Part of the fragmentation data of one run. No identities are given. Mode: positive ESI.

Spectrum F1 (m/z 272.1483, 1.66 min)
m/z	интенсивность
95.088	11
126.050	12
149.021	7
149.057	13
158.940	11
161.004	13
172.059	100
173.067	18
191.123	12
199.101	11
205.137	15
220.969	5
223.049	12
226.130	9
227.157	8
228.956	10
231.189	4
237.107	8
249.007	16
252.131	8
253.143	10
253.169	12
255.073	9
256.184	15

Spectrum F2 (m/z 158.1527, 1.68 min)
m/z	интенсивность
88.066	57
97.061	30
97.952	71
102.122	19
111.058	88
115.037	68
115.119	60
123.074	80
139.070	52
141.090	100
142.096	68

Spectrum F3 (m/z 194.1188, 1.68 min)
m/z	интенсивность
125.054	100
176.072	70
176.112	77

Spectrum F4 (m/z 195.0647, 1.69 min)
m/z	интенсивность
129.050	7
138.084	8
176.111	7
177.086	8
177.114	8
195.063	100

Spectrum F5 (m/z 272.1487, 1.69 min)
m/z	интенсивность
124.087	16
128.073	20
149.053	21
163.128	11
167.987	17
171.104	18
172.012	20
172.065	68
172.104	11
179.125	12
205.024	15
206.078	15
206.124	10
213.070	4
226.139	12
233.047	11
237.035	15
238.112	24
242.133	11
244.995	18
254.166	11
255.132	16
256.147	17
265.054	14
270.307	5
272.152	100

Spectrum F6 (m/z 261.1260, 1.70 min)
m/z	интенсивность
88.034	2
139.077	1
143.112	1
153.861	1
160.056	1
161.072	1
183.182	1
184.129	2
197.069	1
200.134	1
202.115	1
202.145	1
208.123	1
209.023	1
214.156	1
215.055	1
219.013	1
226.130	1
227.127	1
237.079	1
238.129	1
242.142	1
243.028	1
244.139	1
245.095	1
245.147	1
247.088	1
261.128	100

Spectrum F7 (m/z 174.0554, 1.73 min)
m/z	интенсивность
94.072	4
96.868	2
98.099	2
111.074	4
113.098	3
115.074	2
127.079	5
128.046	7
137.059	8
138.057	5
146.029	2
146.054	12
155.059	3
155.093	4
156.092	3
156.139	10
157.051	3
157.087	6
174.055	100

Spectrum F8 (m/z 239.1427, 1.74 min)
m/z	интенсивность
75.916	7
89.061	19
99.034	8
105.031	23
117.087	13
133.066	15
133.087	40
151.097	12
161.105	9
163.075	18
164.079	6
165.098	11
167.074	9
177.113	46
187.088	6
195.069	10
199.007	3
223.086	13
235.018	11
239.146	100

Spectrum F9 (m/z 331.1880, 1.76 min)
m/z	интенсивность
121.072	6
142.090	6
149.061	39
150.060	10
184.119	5
207.150	6
235.100	6
235.144	27
236.151	6
237.160	8
240.897	6
248.153	6
249.106	5
251.131	6
253.109	8
253.147	34
254.165	6
259.128	7
277.150	27
283.167	19
295.129	6
295.163	10
313.175	33
314.188	8
314.300	7
315.123	9
329.127	6
331.184	100

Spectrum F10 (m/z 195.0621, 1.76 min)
m/z	интенсивность
134.979	14
154.051	20
160.990	8
178.125	12
179.072	12
195.058	100

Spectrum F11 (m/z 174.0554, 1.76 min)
m/z	интенсивность
105.033	19
109.067	17
109.101	23
127.072	44
134.012	26
138.071	10
145.087	14
146.055	36
150.020	14
156.140	28
157.149	17
159.104	21
168.004	20
174.057	100

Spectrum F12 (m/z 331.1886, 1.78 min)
m/z	интенсивность
105.035	8
149.061	100
150.065	18
169.083	8
175.117	11
177.104	7
181.093	7
206.965	8
215.052	9
221.997	7
234.125	8
253.093	7
253.135	9
253.171	17
259.139	11
271.131	9
273.150	7
277.140	23
278.157	8
283.114	15
283.135	8
289.168	8
295.166	17
312.176	8
313.173	34
314.157	9
329.151	10
331.187	64

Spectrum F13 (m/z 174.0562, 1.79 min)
m/z	интенсивность
113.051	38
113.092	38
127.068	21
128.044	29
130.126	100
131.122	40
137.062	62
146.068	73
150.000	20
150.016	45
155.108	33
156.028	38
156.049	62
156.116	50
157.146	65

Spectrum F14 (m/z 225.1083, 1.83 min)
m/z	интенсивность
105.075	15
165.119	15
173.095	10
179.146	7
181.083	12
181.103	10
194.115	6
201.033	10
202.062	9
207.150	16
209.069	7
211.986	7
225.108	100

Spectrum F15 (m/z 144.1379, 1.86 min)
m/z	интенсивность
82.071	13
97.107	14
125.075	17
125.094	18
144.141	100

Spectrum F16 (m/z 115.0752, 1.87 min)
m/z	интенсивность
76.231	7
97.068	12
108.537	11
115.078	100

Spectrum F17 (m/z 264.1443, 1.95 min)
m/z	интенсивность
88.034	4
91.059	5
100.074	4
100.119	5
114.043	5
116.067	4
118.051	6
120.075	5
139.043	3
149.857	4
156.068	4
157.110	3
168.106	5
182.116	4
186.100	5
186.120	3
198.079	4
198.107	6
200.987	4
204.125	11
225.009	5
230.122	3
245.147	3
246.126	4
248.129	4
261.069	4
262.120	3
264.142	100

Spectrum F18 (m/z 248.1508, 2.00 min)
m/z	интенсивность
84.081	9
95.082	12
139.133	20
151.124	9
169.111	8
171.100	9
183.157	13
184.142	9
187.108	10
187.131	16
188.083	8
189.083	7
202.146	14
210.130	8
211.134	14
212.132	15
213.135	7
238.075	7
246.167	23
248.148	100

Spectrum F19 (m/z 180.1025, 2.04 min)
m/z	интенсивность
91.050	12
95.042	15
107.045	6
120.090	14
121.033	12
121.065	69
122.069	27
133.085	11
135.032	11
138.078	16
161.091	19
162.050	19
162.091	17
180.099	100

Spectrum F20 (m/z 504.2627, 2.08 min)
m/z	интенсивность
95.087	5
137.090	8
149.062	4
172.131	17
181.004	4
183.030	4
184.131	6
187.182	4
188.128	9
190.051	5
190.101	12
190.143	100
190.187	5
191.147	13
192.151	4
202.155	4
217.036	5
235.045	4
265.138	3
266.148	5
299.133	4
301.114	4
337.074	4
337.102	5
343.114	15
345.082	6
359.067	4
359.106	24

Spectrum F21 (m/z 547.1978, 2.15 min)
m/z	интенсивность
123.074	3
156.080	3
170.079	3
173.147	3
186.136	4
188.979	3
190.146	4
198.155	3
204.157	23
209.094	3
224.066	3
229.094	3
232.154	5
233.082	18
234.082	3
234.154	5
241.087	3
271.105	4
303.081	3
311.156	4
337.009	4
337.105	100
338.047	3
338.110	24
339.086	4
339.110	4
365.141	7
531.123	3

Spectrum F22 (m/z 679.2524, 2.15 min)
m/z	интенсивность
114.069	2
149.053	2
165.069	1
177.040	1
186.090	1
199.078	2
238.069	2
265.093	1
299.113	2
307.169	1
329.111	2
332.050	2
333.138	2
334.051	2
336.997	2
337.033	3
337.105	60
338.071	5
338.108	13
364.926	2
364.984	2
365.136	100
365.960	1
366.034	1
366.140	21
367.135	5
531.153	2
536.268	1

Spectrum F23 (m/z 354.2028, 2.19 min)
m/z	интенсивность
94.050	2
139.074	2
176.053	2
181.092	2
206.076	2
220.110	2
222.083	2
241.147	2
251.135	2
255.145	2
264.112	3
280.081	2
301.154	3
307.167	3
318.190	4
319.164	11
323.195	2
325.091	2
325.169	6
327.185	2
335.163	2
336.153	3
336.188	4
337.165	7
338.184	4
352.104	2
352.184	3
354.201	100

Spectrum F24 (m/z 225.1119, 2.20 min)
m/z	интенсивность
90.054	6
105.039	7
109.006	4
109.039	5
119.092	6
126.060	5
127.070	10
139.059	6
155.974	3
161.091	11
164.052	4
165.047	4
165.131	4
167.109	4
178.118	5
183.020	4
188.092	5
206.120	15
207.088	4
207.121	4
207.144	8
208.089	6
209.075	3
209.113	8
209.145	6
210.117	9
217.081	5
225.112	100

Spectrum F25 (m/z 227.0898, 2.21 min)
m/z	интенсивность
77.054	2
95.040	2
121.099	2
153.056	2
153.087	2
162.122	2
163.033	3
163.088	5
166.118	2
180.118	3
182.109	2
182.137	6
182.157	8
184.109	3
184.135	10
185.139	2
190.127	2
190.158	3
192.145	4
193.125	2
194.025	2
208.130	5
209.124	4
209.162	2
210.149	9
211.108	4
211.130	4
227.088	100

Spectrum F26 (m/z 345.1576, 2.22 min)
m/z	интенсивность
105.033	16
110.075	11
128.043	6
140.070	4
151.113	5
156.079	16
157.067	4
163.006	6
163.072	100
164.080	16
165.054	5
172.129	5
174.074	4
175.130	4
185.085	9
196.135	5
229.095	5
251.154	5
274.136	4
282.076	5
286.155	4
300.137	4
300.180	5
312.102	4
327.141	5
343.131	5
343.169	10
345.157	29

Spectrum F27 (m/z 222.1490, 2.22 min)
m/z	интенсивность
91.052	5
112.936	5
136.111	10
151.096	5
160.040	4
163.077	5
169.080	1
178.085	4
187.102	4
196.114	4
202.079	6
204.070	1
205.112	4
206.075	4
206.116	7
208.942	3
217.065	4
222.151	100

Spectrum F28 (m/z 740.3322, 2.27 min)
m/z	интенсивность
166.123	2
171.103	2
181.124	2
184.127	10
187.134	2
194.078	1
196.133	2
202.152	2
214.143	12
225.109	2
226.146	8
242.125	1
243.157	1
244.158	5
246.173	1
248.154	1
259.204	2
260.148	47
261.123	2
261.160	10
262.165	100
263.170	14
264.070	1
264.173	2
265.159	2
276.190	2
345.134	2
656.356	1

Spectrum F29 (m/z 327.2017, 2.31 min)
m/z	интенсивность
99.029	17
124.070	12
133.088	100
134.058	12
135.033	12
170.081	12
171.082	15
177.058	13
177.116	62
181.875	12
183.097	12
194.139	11
210.085	12
228.166	11
239.102	12
239.148	24
252.074	27
255.029	11
261.105	13
262.056	19
275.082	12
285.091	12
289.180	12
291.134	14
293.143	15
310.117	14
325.095	14
325.192	55

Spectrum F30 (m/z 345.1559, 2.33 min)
m/z	интенсивность
75.025	3
96.061	3
101.060	3
105.035	20
110.074	35
111.072	7
156.078	50
157.082	6
163.078	61
164.080	7
176.100	3
182.045	9
182.066	3
190.092	13
203.058	4
213.131	4
214.124	5
224.066	17
254.174	3
263.076	3
267.145	3
299.148	4
326.198	3
327.087	3
327.199	9
343.146	4
343.190	11
345.154	100

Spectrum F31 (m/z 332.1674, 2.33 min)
m/z	интенсивность
100.028	7
105.034	8
110.068	6
128.073	6
146.005	6
146.041	21
147.051	9
149.061	100
150.020	7
150.050	7
189.113	6
200.024	7
209.120	6
215.021	5
243.173	7
250.143	16
265.113	6
268.155	10
284.158	6
286.169	32
287.177	5
298.169	8
312.130	8
314.199	5
315.180	6
330.151	6
330.212	7
332.169	71

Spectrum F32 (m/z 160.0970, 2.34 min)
m/z	интенсивность
96.078	33
114.095	100
141.087	42

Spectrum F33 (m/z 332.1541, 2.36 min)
m/z	интенсивность
95.088	6
98.061	7
105.036	11
118.077	9
125.089	7
131.039	5
146.045	13
149.037	12
149.060	100
150.037	6
150.069	11
162.069	6
178.123	5
204.141	6
217.073	10
226.129	7
249.128	8
270.171	12
274.162	5
277.113	7
283.159	6
286.165	8
313.219	7
315.111	11
315.230	6
316.165	13
330.170	7
330.207	7

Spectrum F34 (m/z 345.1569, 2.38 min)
m/z	интенсивность
105.032	21
110.072	9
128.065	4
133.070	5
156.075	34
157.078	5
163.075	100
164.064	14
187.111	4
190.089	7
201.086	4
224.061	16
224.196	5
225.076	6
233.034	4
262.058	4
264.154	4
301.221	7
326.187	7
327.142	5
327.180	8
328.156	6
328.206	4
343.139	5
343.184	9
343.211	9
343.259	5
345.154	83

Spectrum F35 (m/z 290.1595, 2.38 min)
m/z	интенсивность
86.098	17
102.052	22
130.051	31
131.057	17
148.063	42
156.128	17
169.070	16
173.135	17
176.059	19
181.092	21
181.177	22
200.176	15
211.142	15
223.097	15
228.112	15
228.162	31
229.195	20
233.059	15
244.132	15
246.176	16
249.071	15
256.192	18
272.105	25
272.189	26
273.153	16
288.144	25
288.179	100
290.157	79

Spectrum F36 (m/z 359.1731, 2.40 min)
m/z	интенсивность
105.031	2
124.087	16
126.106	2
130.126	2
163.075	16
166.100	3
168.080	2
170.049	3
170.093	49
171.058	2
171.095	3
187.064	2
187.094	2
189.046	3
190.081	2
192.075	2
196.070	5
221.077	2
238.082	20
239.090	4
284.192	2
300.133	4
324.215	2
340.208	3
342.223	2
357.154	2
357.202	9
359.172	100

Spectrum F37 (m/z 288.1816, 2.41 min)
m/z	интенсивность
102.022	22
102.053	24
136.084	22
172.058	34
172.137	100
173.093	36
175.121	22
178.114	20
188.096	31
191.035	22
206.049	20
207.077	22
209.106	21
211.153	31
226.191	25
230.174	79
241.152	20
242.161	31
242.183	22
252.151	20
253.088	30
261.069	19
262.063	25
270.140	43
271.113	67
272.137	26
282.040	22
286.126	26

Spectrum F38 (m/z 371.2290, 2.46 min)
m/z	интенсивность
86.083	19
89.060	46
98.092	14
133.087	100
163.081	19
171.802	14
177.066	15
177.111	45
185.084	16
188.090	15
195.152	14
196.070	16
212.091	16
241.116	15
249.162	23
273.155	15
278.165	16
279.177	15
309.104	17
311.189	21
334.219	16
338.149	20
338.203	23
342.124	19
354.170	23
355.133	18
369.137	22
369.198	43

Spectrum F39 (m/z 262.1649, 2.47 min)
m/z	интенсивность
84.042	3
88.040	3
97.069	2
97.101	2
100.038	3
102.055	4
107.088	2
112.110	2
114.095	3
115.065	2
142.115	3
144.046	2
161.099	2
166.120	2
172.136	3
175.099	2
182.114	3
183.126	3
184.125	3
201.138	4
202.148	2
208.118	3
218.112	3
225.098	2
226.143	3
243.134	4
244.152	4
262.166	100

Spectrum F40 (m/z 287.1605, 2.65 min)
m/z	интенсивность
100.078	7
105.042	7
128.071	61
156.019	13
156.047	9
157.062	13
172.063	30
174.021	8
174.077	100
178.121	7
179.140	6
196.136	12
202.101	9
208.091	8
209.078	7
224.156	7
231.054	7
240.144	10
242.177	16
244.141	7
245.194	10
251.137	11
252.155	14
270.212	12
285.097	9
285.137	7
285.171	12
285.225	11

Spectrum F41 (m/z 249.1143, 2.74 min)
m/z	интенсивность
87.044	21
105.040	16
148.037	15
156.095	19
159.085	15
167.111	34
167.147	16
169.046	15
169.163	15
171.080	18
178.042	15
184.115	16
185.112	19
186.108	18
186.160	19
191.070	17
195.111	21
198.095	17
203.131	24
204.074	15
213.103	21
213.118	26
215.999	15
231.127	42
232.124	14
233.132	14
239.118	26
249.116	100

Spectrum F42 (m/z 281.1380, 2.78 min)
m/z	интенсивность
94.072	3
97.023	3
105.078	5
122.101	4
124.080	3
133.061	3
139.110	5
152.062	4
163.106	5
165.096	5
173.136	3
183.097	5
209.119	5
221.074	4
223.081	5
224.129	4
227.202	3
233.069	5
237.086	4
245.135	15
262.176	10
265.127	3
265.150	5
265.184	7
265.257	3
279.103	5
279.249	5
281.137	100

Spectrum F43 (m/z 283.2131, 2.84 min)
m/z	интенсивность
80.027	2
95.087	2
99.042	2
112.087	44
113.092	3
123.045	2
139.102	2
158.060	1
166.090	1
168.068	2
173.117	2
183.106	2
225.117	2
229.119	1
246.088	2
246.120	3
250.182	2
255.122	2
263.166	2
264.128	5
265.099	2
265.141	5
265.191	2
266.139	1
266.180	2
267.121	2
267.163	2
283.211	100

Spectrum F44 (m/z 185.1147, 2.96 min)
m/z	интенсивность
95.081	1
107.077	1
130.125	1
168.170	1
185.114	100

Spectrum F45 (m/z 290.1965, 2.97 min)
m/z	интенсивность
100.078	6
120.054	6
143.069	6
144.110	6
153.101	7
162.079	6
183.118	9
195.149	8
209.104	6
212.167	19
224.191	8
228.206	11
230.179	7
233.185	7
236.168	9
237.120	9
242.179	13
242.213	37
243.210	8
245.165	8
254.182	9
255.129	11
270.221	8
272.191	14
273.163	16
288.180	31
288.217	80
290.196	100

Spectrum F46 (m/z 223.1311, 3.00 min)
m/z	интенсивность
81.034	4
95.081	6
96.037	5
98.056	5
99.047	4
100.100	5
109.109	9
119.090	4
121.098	7
123.077	5
141.091	7
150.049	5
154.022	5
159.974	4
162.031	6
163.108	4
177.134	7
179.010	4
183.097	5
186.074	4
200.003	5
204.139	6
205.102	5
206.107	4
206.156	5
207.141	7
207.184	7
223.128	100

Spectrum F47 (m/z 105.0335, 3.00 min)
m/z	интенсивность
104.104	3
105.033	100
105.067	15
105.136	1

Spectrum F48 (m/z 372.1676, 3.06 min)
m/z	интенсивность
130.048	38
133.101	21
148.032	14
148.062	56
149.061	16
158.116	13
172.061	13
172.135	12
181.139	12
183.108	13
185.066	15
185.076	17
185.111	63
186.118	25
191.149	19
200.127	18
209.162	24
211.089	17
225.113	27
300.178	13
326.153	23
352.193	16
354.154	74
354.238	12
356.185	13
370.154	15
370.195	14
372.165	100

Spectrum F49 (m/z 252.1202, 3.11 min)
m/z	интенсивность
95.048	3
95.088	1
113.057	2
121.067	2
123.012	2
133.106	4
139.116	4
145.087	3
159.031	3
174.096	6
181.119	2
189.119	2
193.115	3
205.202	3
207.127	2
215.142	3
219.072	3
233.110	3
233.141	3
233.163	3
234.068	1
234.134	3
235.139	7
236.044	2
236.113	4
250.166	2
250.202	3
252.120	100

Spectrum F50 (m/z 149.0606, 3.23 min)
m/z	интенсивность
93.062	4
105.026	16
105.072	4
108.042	4
121.103	5
131.082	7
149.062	100

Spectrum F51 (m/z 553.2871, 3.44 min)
m/z	интенсивность
156.081	9
225.088	7
233.075	8
236.135	14
250.062	7
277.101	7
278.115	7
293.192	7
294.121	7
296.140	8
335.188	8
337.108	8
344.241	10
346.257	20
352.140	10
352.187	23
353.195	10
363.176	9
365.134	18
398.198	35
399.202	13
401.181	8
466.184	13
467.172	8
550.302	8
551.274	14
551.322	12
553.287	100

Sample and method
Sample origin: Homo sapiens
Instrument: maXis
Treatment: decomposition of donor body outdoors
Extract: 80% methanol
Clinical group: deceased
Method: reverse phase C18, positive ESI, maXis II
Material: skin swab
Study: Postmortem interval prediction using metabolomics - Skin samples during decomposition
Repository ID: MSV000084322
